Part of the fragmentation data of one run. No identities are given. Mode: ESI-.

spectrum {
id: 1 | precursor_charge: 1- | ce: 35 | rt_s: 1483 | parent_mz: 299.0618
Product m/z|intensity
166.9338|100.0
253.0559|7.1
}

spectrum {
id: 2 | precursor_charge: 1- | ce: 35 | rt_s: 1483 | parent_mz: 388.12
Product m/z|intensity
161.0280|43.8
162.0702|36.1
178.9267|11.0
180.0909|12.4
239.1840|8.7
257.0107|9.6
326.2161|9.8
340.9044|24.5
342.0731|100.0
369.9975|30.3
}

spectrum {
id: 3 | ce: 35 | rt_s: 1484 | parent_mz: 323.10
Product m/z|intensity
143.0463|17.9
161.1706|36.6
179.0744|24.4
188.9686|12.7
221.0424|18.9
233.1042|22.4
277.0865|100.0
288.0802|12.2
302.9392|9.2
305.1097|42.0
}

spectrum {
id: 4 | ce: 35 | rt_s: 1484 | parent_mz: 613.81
Product m/z|intensity
473.9281|22.9
499.4138|24.0
509.2250|19.4
517.1957|29.1
521.2264|10.7
523.9608|45.5
526.1309|18.6
528.7127|27.3
566.8057|16.9
595.5333|100.0
}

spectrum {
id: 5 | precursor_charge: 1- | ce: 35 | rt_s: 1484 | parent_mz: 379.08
Product m/z|intensity
161.0442|100.0
178.8016|69.1
278.0082|53.8
305.2107|47.3
319.1832|26.4
323.1991|18.9
335.0790|52.0
336.1201|35.8
343.2919|31.6
361.1508|33.9
}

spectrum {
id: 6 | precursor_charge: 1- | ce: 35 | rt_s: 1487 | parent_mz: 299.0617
Product m/z|intensity
166.9724|100.0
}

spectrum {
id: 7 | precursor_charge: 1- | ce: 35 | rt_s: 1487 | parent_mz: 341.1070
Product m/z|intensity
142.9595|12.3
161.1115|38.8
224.1505|15.1
226.0995|15.3
248.9736|15.9
254.9460|31.6
276.0158|14.1
295.0571|100.0
296.8374|58.2
305.0806|34.0
}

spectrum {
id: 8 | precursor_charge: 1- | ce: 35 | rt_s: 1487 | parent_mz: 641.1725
Product m/z|intensity
299.0441|76.6
300.2000|25.6
512.7964|26.6
521.0258|13.1
538.7706|14.6
576.9811|17.9
583.4138|28.7
592.9360|24.2
603.1964|17.0
623.0363|100.0
}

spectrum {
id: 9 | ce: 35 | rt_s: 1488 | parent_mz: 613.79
Product m/z|intensity
297.9834|10.7
411.4174|29.1
445.4255|8.9
518.0870|17.7
539.8465|12.3
544.7556|26.2
548.3829|10.8
574.9113|18.2
584.4224|100.0
594.5693|13.5
}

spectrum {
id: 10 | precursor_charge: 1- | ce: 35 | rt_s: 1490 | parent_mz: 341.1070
Product m/z|intensity
139.9762|25.2
178.9002|31.9
224.9823|25.3
267.0616|24.4
270.9902|18.8
284.1752|22.4
295.1198|61.3
297.0326|100.0
322.9866|58.1
331.9053|41.8
}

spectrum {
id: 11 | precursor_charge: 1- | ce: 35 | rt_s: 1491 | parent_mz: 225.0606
Product m/z|intensity
178.9803|100.0
186.8723|4.6
207.0664|25.5
}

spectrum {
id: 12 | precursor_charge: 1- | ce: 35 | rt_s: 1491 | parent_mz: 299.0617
Product m/z|intensity
167.0220|79.9
167.9899|100.0
254.0214|12.2
256.1243|4.7
282.0329|4.5
}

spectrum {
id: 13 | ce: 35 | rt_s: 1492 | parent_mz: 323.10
Product m/z|intensity
161.0122|49.6
210.8548|29.1
226.8854|21.6
233.1310|29.5
235.2443|17.1
236.0738|23.6
250.9633|25.8
277.0624|100.0
279.1433|18.3
305.1620|52.7
}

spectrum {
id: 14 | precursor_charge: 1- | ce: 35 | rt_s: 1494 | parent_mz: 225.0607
Product m/z|intensity
178.9255|100.0
206.9920|11.0
}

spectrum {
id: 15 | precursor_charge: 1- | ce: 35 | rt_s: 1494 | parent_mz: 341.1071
Product m/z|intensity
161.1221|40.9
179.1055|7.8
180.8847|7.7
211.9004|12.1
243.3043|25.2
283.8726|27.1
295.0907|100.0
296.9914|19.2
304.9238|8.4
322.8031|15.0
}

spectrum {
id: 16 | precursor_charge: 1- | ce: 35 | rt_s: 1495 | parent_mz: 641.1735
Product m/z|intensity
299.0966|100.0
456.9675|84.2
553.0146|15.9
579.1989|23.3
595.0870|39.4
623.2864|48.8
625.5757|17.3
631.4691|78.0
}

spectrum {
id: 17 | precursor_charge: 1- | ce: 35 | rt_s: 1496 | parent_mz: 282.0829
Product m/z|intensity
150.0220|4.9
166.1751|6.3
167.0452|4.1
192.0697|100.0
234.0965|7.4
236.1034|13.6
238.0110|7.0
264.0658|6.5
}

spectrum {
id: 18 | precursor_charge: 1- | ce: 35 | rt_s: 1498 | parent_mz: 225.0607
Product m/z|intensity
178.9699|100.0
207.0378|10.8
}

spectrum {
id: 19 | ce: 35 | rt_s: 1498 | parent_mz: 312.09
Product m/z|intensity
180.0905|14.6
222.0555|100.0
}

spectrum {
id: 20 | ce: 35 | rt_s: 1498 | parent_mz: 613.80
Product m/z|intensity
383.8706|74.8
411.2846|16.9
498.1840|24.9
515.8685|31.3
539.7424|22.5
567.3143|100.0
568.7257|55.3
577.3464|38.6
595.6183|50.4
596.7825|49.4
}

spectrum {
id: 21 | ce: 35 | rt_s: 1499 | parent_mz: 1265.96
Product m/z|intensity
1104.1504|11.2
1105.7915|100.0
1197.9661|33.4
}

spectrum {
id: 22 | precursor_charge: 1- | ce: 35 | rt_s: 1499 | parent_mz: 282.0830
Product m/z|intensity
167.0379|4.1
192.0697|100.0
235.9144|15.8
246.0620|4.1
264.0014|9.9
}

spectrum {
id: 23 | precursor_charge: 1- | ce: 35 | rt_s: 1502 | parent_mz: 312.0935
Product m/z|intensity
180.1071|11.4
222.0338|100.0
}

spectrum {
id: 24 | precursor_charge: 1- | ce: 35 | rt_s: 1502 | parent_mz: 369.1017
Product m/z|intensity
323.1631|100.0
}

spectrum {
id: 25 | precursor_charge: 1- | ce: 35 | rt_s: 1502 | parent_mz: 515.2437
Product m/z|intensity
180.1201|9.4
223.0077|19.1
238.1075|15.1
240.1359|7.6
254.7622|4.5
351.2942|16.6
369.2473|100.0
371.1528|4.8
487.7266|4.6
497.2832|80.5
}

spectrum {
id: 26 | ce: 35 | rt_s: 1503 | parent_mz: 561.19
Product m/z|intensity
435.0975|56.4
438.8359|66.4
440.8516|39.0
455.0472|30.2
476.8560|56.7
517.0735|34.7
525.1513|60.1
531.5877|35.5
538.0654|58.7
543.0308|100.0
}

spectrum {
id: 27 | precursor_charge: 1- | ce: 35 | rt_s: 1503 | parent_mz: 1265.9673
Product m/z|intensity
1006.0018|13.6
1105.8772|100.0
1181.5222|19.8
1221.7451|9.5
}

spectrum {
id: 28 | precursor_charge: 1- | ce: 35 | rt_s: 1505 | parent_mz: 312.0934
Product m/z|intensity
180.1027|14.4
222.0941|100.0
}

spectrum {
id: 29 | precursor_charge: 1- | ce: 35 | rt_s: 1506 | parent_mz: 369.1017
Product m/z|intensity
323.1516|100.0
}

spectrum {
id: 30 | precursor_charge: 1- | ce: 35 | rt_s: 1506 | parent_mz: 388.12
Product m/z|intensity
160.8985|39.8
162.0465|47.1
178.9818|7.3
282.1640|9.6
291.9873|10.2
295.0768|6.7
340.8128|7.8
341.9358|100.0
369.2959|6.4
370.2496|16.5
}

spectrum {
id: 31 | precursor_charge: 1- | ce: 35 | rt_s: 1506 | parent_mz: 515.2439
Product m/z|intensity
223.1218|22.0
238.0979|9.7
241.2363|7.7
258.2649|4.1
295.2955|4.3
325.3359|9.5
351.2112|4.4
369.2876|100.0
497.3548|65.4
}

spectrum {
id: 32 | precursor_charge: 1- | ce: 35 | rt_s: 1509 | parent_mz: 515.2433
Product m/z|intensity
180.2158|11.2
197.0666|4.0
223.0588|21.2
240.9591|14.4
325.2980|12.3
351.2736|18.5
369.2603|100.0
453.4238|7.1
497.2642|72.0
}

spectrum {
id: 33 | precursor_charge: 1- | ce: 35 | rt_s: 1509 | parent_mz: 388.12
Product m/z|intensity
160.9617|63.8
162.0437|51.4
179.0605|20.2
180.2104|10.3
208.0636|14.4
310.0077|14.8
312.3718|12.4
342.1043|100.0
369.9122|20.2
371.1808|44.4
}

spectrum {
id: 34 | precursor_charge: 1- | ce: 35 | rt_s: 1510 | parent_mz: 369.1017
Product m/z|intensity
323.1982|100.0
}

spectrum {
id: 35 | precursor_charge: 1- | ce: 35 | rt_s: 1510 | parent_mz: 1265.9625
Product m/z|intensity
1006.1655|21.8
1105.8340|100.0
}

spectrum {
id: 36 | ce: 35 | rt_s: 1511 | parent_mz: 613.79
Product m/z|intensity
252.1379|16.8
421.4389|28.4
515.3934|24.4
537.2060|20.3
553.1904|18.3
567.0383|64.6
570.3705|34.4
576.5875|100.0
}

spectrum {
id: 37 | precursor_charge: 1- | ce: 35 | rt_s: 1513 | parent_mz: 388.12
Product m/z|intensity
161.1027|35.1
162.0467|42.7
242.0110|4.9
285.2226|6.4
303.9290|9.9
341.1771|22.8
342.1339|100.0
343.9369|6.1
345.0786|7.1
369.0653|15.9
}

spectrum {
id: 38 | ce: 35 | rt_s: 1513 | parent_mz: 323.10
Product m/z|intensity
100.9674|12.7
113.0443|17.5
178.8912|17.4
197.1099|16.5
211.1757|28.4
233.1831|31.9
277.2025|100.0
303.2170|42.0
305.1102|53.3
305.9550|24.5
}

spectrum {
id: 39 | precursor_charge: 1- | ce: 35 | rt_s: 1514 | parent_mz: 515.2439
Product m/z|intensity
223.1874|36.1
224.2651|20.4
258.2391|11.8
325.9892|11.9
351.3011|27.8
369.2995|75.8
370.3544|61.5
480.2147|26.5
497.7333|52.5
498.4662|100.0
}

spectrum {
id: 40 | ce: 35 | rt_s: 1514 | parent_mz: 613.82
Product m/z|intensity
304.0952|12.5
429.1205|9.3
515.1371|15.7
555.0178|26.9
567.6683|63.8
578.0339|100.0
604.8207|16.1
}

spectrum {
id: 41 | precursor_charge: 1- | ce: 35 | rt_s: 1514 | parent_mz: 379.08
Product m/z|intensity
130.8524|18.9
142.8979|20.9
161.0801|40.8
262.7607|39.4
282.9662|73.1
295.0721|40.2
326.1565|35.8
333.0009|100.0
335.2200|18.6
360.9558|36.5
}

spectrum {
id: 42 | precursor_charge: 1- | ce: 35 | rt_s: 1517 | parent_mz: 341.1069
Product m/z|intensity
146.0873|18.0
239.2338|16.2
245.2643|29.0
249.2660|34.7
253.0791|24.3
256.9293|28.2
294.7956|29.0
297.2018|44.6
323.1248|100.0
324.1949|24.6
}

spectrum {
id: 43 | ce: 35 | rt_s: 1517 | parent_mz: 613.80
Product m/z|intensity
271.0048|20.1
464.9874|40.1
515.3441|12.5
516.3427|100.0
535.8491|35.8
551.6897|83.1
577.8254|13.7
584.0502|53.7
595.1014|16.3
596.0556|13.8
}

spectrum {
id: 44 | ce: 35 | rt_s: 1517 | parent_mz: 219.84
Product m/z|intensity
175.1141|12.0
184.9885|10.0
190.0301|7.4
200.8493|10.5
201.7964|100.0
204.9098|10.1
}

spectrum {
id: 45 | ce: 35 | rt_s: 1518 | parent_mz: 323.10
Product m/z|intensity
112.9743|12.3
196.8881|13.8
207.0236|26.2
211.2036|11.2
221.1415|14.5
233.1323|18.7
277.2157|100.0
279.1348|30.3
293.1244|18.6
304.9375|17.9
}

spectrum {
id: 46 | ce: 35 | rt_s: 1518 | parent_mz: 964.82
Product m/z|intensity
880.7208|100.0
947.4404|22.3
}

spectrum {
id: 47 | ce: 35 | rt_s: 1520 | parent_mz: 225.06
Product m/z|intensity
179.0262|100.0
207.0292|9.7
}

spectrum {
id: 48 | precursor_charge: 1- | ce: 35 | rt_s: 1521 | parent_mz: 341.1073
Product m/z|intensity
142.9849|15.6
161.0844|35.3
219.1179|13.9
257.0784|27.2
294.9947|100.0
296.2741|23.0
297.0157|48.9
304.9730|23.4
307.2424|17.1
323.0881|29.1
}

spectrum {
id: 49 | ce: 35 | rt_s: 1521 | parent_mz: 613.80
Product m/z|intensity
405.0081|11.8
421.1943|28.3
455.0939|25.6
523.0787|93.9
529.9720|100.0
534.9637|67.7
583.3689|24.2
584.1488|28.5
587.0528|60.5
}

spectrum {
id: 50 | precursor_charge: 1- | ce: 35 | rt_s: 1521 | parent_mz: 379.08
Product m/z|intensity
143.0408|62.5
179.0585|100.0
185.1881|32.9
217.1406|35.2
281.1870|64.8
285.0834|27.8
341.1964|26.7
344.1161|28.3
358.7993|80.0
361.1218|65.5
}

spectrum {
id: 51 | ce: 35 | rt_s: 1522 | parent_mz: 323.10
Product m/z|intensity
131.0308|36.8
143.0605|36.0
160.9152|62.3
179.0918|43.3
211.1123|21.4
259.2782|24.4
277.1265|100.0
278.9766|29.4
297.1873|30.5
305.0218|55.6
}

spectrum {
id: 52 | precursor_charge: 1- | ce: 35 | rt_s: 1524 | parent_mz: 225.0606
Product m/z|intensity
178.9023|100.0
206.8858|12.6
}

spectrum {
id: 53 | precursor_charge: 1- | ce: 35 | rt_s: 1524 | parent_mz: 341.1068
Product m/z|intensity
161.0985|30.9
249.1793|67.8
250.9779|45.0
285.3498|41.6
295.1291|100.0
296.9114|30.8
307.1805|22.1
313.0715|16.1
323.2184|39.2
323.9821|21.0
}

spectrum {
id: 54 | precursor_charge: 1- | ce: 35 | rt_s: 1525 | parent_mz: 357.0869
Product m/z|intensity
209.1747|38.9
227.1175|12.7
240.9521|11.7
267.0787|8.0
293.0747|9.8
311.0872|61.1
313.0629|30.8
321.3201|18.7
339.1420|100.0
341.0031|8.5
}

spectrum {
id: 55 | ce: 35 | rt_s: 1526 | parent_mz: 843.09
Product m/z|intensity
674.4538|24.0
750.4047|43.4
752.4467|38.5
758.5050|32.7
764.4319|54.1
796.5795|72.3
797.9984|100.0
824.3855|17.8
825.2689|24.0
835.0081|86.0
}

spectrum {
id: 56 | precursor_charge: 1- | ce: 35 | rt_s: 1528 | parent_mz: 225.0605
Product m/z|intensity
178.9807|100.0
181.1395|4.7
207.0983|20.0
}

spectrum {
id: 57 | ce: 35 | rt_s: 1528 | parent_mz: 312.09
Product m/z|intensity
180.0510|100.0
222.2767|4.6
}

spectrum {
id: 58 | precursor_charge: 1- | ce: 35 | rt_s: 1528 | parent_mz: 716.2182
Product m/z|intensity
272.2603|16.0
332.1004|17.0
374.0529|20.1
554.2974|15.7
584.8096|6.0
651.9264|5.9
656.2961|100.0
695.9268|8.9
697.3840|31.2
698.7293|11.2
}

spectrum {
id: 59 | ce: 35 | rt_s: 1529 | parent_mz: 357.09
Product m/z|intensity
128.9035|26.0
209.0750|32.0
280.0906|60.1
296.9287|37.8
311.0284|77.0
312.6989|37.9
314.1358|34.9
315.1209|52.6
339.1742|100.0
348.6669|31.5
}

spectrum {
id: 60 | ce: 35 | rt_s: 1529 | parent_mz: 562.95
Product m/z|intensity
309.2571|53.6
396.2707|62.5
398.9749|32.7
474.7128|25.0
517.0615|74.3
517.8981|68.6
518.9072|23.2
537.0365|100.0
545.0195|37.9
}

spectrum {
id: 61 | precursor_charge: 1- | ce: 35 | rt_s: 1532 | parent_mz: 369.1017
Product m/z|intensity
323.1709|100.0
}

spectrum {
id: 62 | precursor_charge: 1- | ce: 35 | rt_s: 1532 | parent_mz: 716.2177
Product m/z|intensity
314.1384|7.6
332.3120|41.0
374.1287|100.0
554.3087|6.8
582.2207|6.0
596.4429|4.2
656.2062|60.8
697.4052|21.7
698.4597|7.2
}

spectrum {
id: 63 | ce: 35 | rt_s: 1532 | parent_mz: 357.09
Product m/z|intensity
158.9200|6.8
191.0137|10.8
208.9635|27.3
209.8873|8.1
280.1411|43.5
297.0388|6.9
311.0198|89.2
312.7256|41.8
339.3140|100.0
342.9205|12.5
}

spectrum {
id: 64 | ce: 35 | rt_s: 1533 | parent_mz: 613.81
Product m/z|intensity
421.2739|20.1
515.3361|70.2
530.1129|18.0
544.0616|81.7
566.7446|17.5
567.7579|67.0
577.1047|90.5
590.8934|100.0
595.9283|89.2
597.0689|53.4
}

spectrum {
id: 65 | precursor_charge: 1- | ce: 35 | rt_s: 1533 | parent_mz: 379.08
Product m/z|intensity
130.9846|10.3
160.9600|100.0
178.9194|28.6
233.0672|16.3
283.1798|17.8
295.2137|19.0
333.2800|31.4
335.1432|12.9
343.2578|13.0
361.1803|75.0
}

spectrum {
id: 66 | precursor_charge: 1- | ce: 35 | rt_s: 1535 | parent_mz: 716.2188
Product m/z|intensity
272.0183|19.7
314.1810|36.6
332.0641|16.7
374.0947|100.0
554.3982|12.2
596.3764|7.0
638.2480|4.7
656.0809|35.7
674.4724|10.6
698.5947|5.5
}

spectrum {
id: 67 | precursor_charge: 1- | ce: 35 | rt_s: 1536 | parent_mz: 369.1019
Product m/z|intensity
323.1277|100.0
}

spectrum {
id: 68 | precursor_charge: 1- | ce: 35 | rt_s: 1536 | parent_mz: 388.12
Product m/z|intensity
160.9230|57.4
161.9547|49.8
179.0608|20.3
179.9731|20.5
282.0793|11.7
315.1890|17.8
322.9117|12.0
342.0309|100.0
344.0408|15.2
370.9200|20.5
}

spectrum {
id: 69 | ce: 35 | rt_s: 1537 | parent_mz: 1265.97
Product m/z|intensity
368.0412|8.0
743.4183|31.4
824.1393|32.7
906.2168|14.9
1006.2054|22.8
1105.9078|100.0
1167.4293|20.2
1202.8835|9.8
}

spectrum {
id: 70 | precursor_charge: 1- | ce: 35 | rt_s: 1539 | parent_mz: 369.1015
Product m/z|intensity
323.1999|100.0
350.9081|4.1
}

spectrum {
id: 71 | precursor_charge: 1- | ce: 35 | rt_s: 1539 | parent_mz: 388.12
Product m/z|intensity
160.8775|69.4
162.0456|38.7
179.0376|14.9
185.1286|7.6
272.0080|5.6
342.0127|100.0
350.0336|7.7
352.2005|8.5
365.2638|18.3
369.6918|18.3
}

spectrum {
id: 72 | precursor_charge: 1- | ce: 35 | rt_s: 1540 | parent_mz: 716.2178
Product m/z|intensity
272.1840|20.5
314.1688|18.7
332.1599|61.3
374.0441|100.0
375.1042|25.7
647.4571|4.1
656.7010|12.2
698.7426|9.9
}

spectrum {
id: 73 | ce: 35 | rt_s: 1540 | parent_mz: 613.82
Product m/z|intensity
388.8412|30.2
455.3801|80.7
535.9847|11.3
551.0106|100.0
552.9767|40.6
578.2961|16.8
581.8981|39.6
605.0347|37.7
}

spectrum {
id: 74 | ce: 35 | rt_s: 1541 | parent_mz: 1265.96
Product m/z|intensity
973.9327|8.4
1106.0916|100.0
1202.5070|17.6
}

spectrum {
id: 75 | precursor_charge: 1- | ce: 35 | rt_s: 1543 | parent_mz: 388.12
Product m/z|intensity
161.0389|46.1
161.9996|12.8
218.9396|5.6
263.2879|13.7
266.9512|7.4
324.2465|6.7
340.9892|23.0
342.0380|100.0
352.0879|5.5
369.9664|10.4
}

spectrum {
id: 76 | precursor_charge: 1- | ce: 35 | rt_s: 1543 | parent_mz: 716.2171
Product m/z|intensity
315.0268|13.8
331.9732|30.1
333.3134|8.3
374.1630|100.0
375.2296|16.0
559.8926|11.3
596.0280|8.3
656.2515|7.8
670.6667|8.9
674.1624|7.5
}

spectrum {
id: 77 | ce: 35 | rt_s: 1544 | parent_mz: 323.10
Product m/z|intensity
143.1017|32.9
155.1030|25.1
160.8624|42.7
212.9320|40.3
230.9302|55.4
233.0618|55.8
251.1444|38.7
262.9822|22.9
277.1559|100.0
305.0427|46.7
}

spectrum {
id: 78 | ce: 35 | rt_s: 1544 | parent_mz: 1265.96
Product m/z|intensity
561.1339|28.4
1006.1686|100.0
1085.9612|36.5
1105.9275|79.1
1207.7633|29.6
1223.5183|84.7
1245.9678|13.0
}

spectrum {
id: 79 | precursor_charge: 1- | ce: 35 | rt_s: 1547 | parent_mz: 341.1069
Product m/z|intensity
168.8774|18.2
178.8760|38.8
180.9251|26.0
245.1211|58.6
294.9739|100.0
296.9130|56.1
303.8553|46.4
304.9646|32.4
322.9079|22.8
323.9840|28.1
}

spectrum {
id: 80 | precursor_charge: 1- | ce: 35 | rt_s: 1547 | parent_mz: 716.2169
Product m/z|intensity
332.1191|43.4
374.1855|100.0
375.2607|65.7
449.8297|29.8
650.8174|44.9
656.2409|40.9
657.1783|43.7
681.0491|29.5
696.7358|36.9
699.7723|46.1
}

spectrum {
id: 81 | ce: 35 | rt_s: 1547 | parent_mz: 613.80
Product m/z|intensity
268.2964|23.5
271.0917|55.3
357.2505|64.3
499.9176|35.5
528.3475|73.6
560.1784|45.4
567.9899|33.6
569.8544|100.0
577.6793|43.3
594.8811|37.0
}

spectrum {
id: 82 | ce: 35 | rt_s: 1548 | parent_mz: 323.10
Product m/z|intensity
112.9849|38.7
143.1646|18.4
161.0594|26.2
179.0629|26.1
231.0379|30.8
233.1983|36.0
245.2436|19.5
263.1044|24.9
276.9694|100.0
304.8950|30.4
}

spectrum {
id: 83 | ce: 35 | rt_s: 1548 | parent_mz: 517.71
Product m/z|intensity
261.2060|14.1
370.0115|8.3
426.8409|30.3
433.0000|9.5
459.6832|41.6
471.4149|42.1
481.1357|50.7
482.2989|26.3
499.4437|100.0
500.1181|26.1
}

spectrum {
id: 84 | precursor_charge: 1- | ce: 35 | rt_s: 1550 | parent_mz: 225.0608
Product m/z|intensity
178.9196|100.0
181.1666|5.4
207.0188|14.3
}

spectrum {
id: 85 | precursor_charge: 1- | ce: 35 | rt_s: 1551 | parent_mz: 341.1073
Product m/z|intensity
178.9601|50.5
221.0150|18.9
234.9901|12.4
237.9297|13.5
249.2198|36.3
257.0983|14.4
295.0066|100.0
297.0665|51.4
303.0864|22.0
322.9690|51.8
}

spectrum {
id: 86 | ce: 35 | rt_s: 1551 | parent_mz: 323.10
Product m/z|intensity
101.0339|38.6
143.1893|20.0
160.8201|33.8
175.0216|13.4
232.9512|66.9
263.1982|22.9
277.2249|70.9
278.8717|19.7
293.2292|17.4
305.0832|100.0
}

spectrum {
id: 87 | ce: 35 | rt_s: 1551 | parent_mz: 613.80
Product m/z|intensity
493.1068|37.6
523.3261|35.4
525.5420|100.0
551.8032|94.3
553.2519|63.8
569.8616|31.7
596.3867|78.2
}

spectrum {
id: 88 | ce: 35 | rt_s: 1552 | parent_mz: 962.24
Product m/z|intensity
865.7628|89.5
898.8923|100.0
942.1400|45.8
}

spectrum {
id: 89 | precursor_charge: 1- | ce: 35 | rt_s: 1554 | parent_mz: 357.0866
Product m/z|intensity
209.0339|18.1
220.9066|9.5
230.9345|6.7
264.9174|7.7
280.0985|74.2
288.9705|7.7
309.7406|14.9
311.0859|12.9
323.0897|6.2
339.1464|100.0
}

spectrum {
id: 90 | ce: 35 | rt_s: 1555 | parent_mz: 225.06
Product m/z|intensity
178.9650|100.0
181.1476|6.8
206.9154|12.6
}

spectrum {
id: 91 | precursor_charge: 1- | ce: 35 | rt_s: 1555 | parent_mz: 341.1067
Product m/z|intensity
161.1610|48.6
178.2289|16.5
254.9037|22.4
295.0514|85.0
295.8617|63.3
297.0415|100.0
303.0801|25.5
304.9865|18.9
322.9907|24.8
323.9598|23.2
}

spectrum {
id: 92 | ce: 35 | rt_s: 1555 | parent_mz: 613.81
Product m/z|intensity
417.0574|48.1
493.1558|62.2
528.6814|46.9
545.0048|58.5
546.1086|92.7
555.6448|43.4
576.9846|46.6
577.8793|100.0
583.0287|32.5
596.1440|29.3
}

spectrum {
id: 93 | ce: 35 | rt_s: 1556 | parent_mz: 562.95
Product m/z|intensity
362.9547|23.1
451.2190|100.0
471.3132|28.0
479.0828|48.8
516.9039|37.5
534.3967|41.6
545.0963|35.3
554.2667|32.4
}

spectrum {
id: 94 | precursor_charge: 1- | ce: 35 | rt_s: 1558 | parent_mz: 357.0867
Product m/z|intensity
209.2149|16.1
261.1914|6.2
280.1746|39.9
295.6931|14.0
297.3521|7.5
311.0508|10.9
312.2410|7.9
315.1859|6.4
321.0410|6.8
339.1069|100.0
}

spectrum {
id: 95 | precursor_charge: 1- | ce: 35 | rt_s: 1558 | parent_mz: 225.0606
Product m/z|intensity
179.0197|100.0
181.1411|11.9
207.0453|22.0
}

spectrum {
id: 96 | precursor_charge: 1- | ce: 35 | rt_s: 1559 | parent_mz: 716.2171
Product m/z|intensity
272.2277|7.0
314.1538|36.8
374.1378|100.0
582.0571|8.1
607.8611|4.9
669.9764|15.5
674.1634|7.6
678.4125|9.6
697.8566|11.2
698.7411|6.2
}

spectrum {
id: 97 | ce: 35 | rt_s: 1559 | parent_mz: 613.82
Product m/z|intensity
350.1046|36.7
369.1019|30.7
440.7158|32.2
451.0972|70.3
481.4517|61.4
494.0898|34.5
552.1537|36.1
561.0489|100.0
568.0947|45.5
}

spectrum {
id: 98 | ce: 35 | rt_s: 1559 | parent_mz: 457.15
Product m/z|intensity
161.0040|24.3
178.9817|25.4
263.2157|13.8
365.2100|49.1
366.3416|15.3
390.1231|20.3
411.0734|100.0
413.1053|27.5
438.7409|14.0
439.9469|12.3
}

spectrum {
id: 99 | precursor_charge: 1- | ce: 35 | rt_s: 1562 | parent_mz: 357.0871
Product m/z|intensity
208.0878|8.0
209.0827|20.1
231.1287|16.7
251.7653|4.9
261.0406|7.9
280.0348|39.5
310.9980|38.8
323.1493|4.6
339.2464|100.0
}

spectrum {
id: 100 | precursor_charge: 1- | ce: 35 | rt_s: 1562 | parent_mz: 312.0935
Product m/z|intensity
207.1070|18.8
222.1406|100.0
269.0062|5.7
}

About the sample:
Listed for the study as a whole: food metagenome, blank sample
Instrument: LTQ-FT (Thermo Fisher Scientific)
Sample: food: Liquid milk; organism: food metagenome
Project: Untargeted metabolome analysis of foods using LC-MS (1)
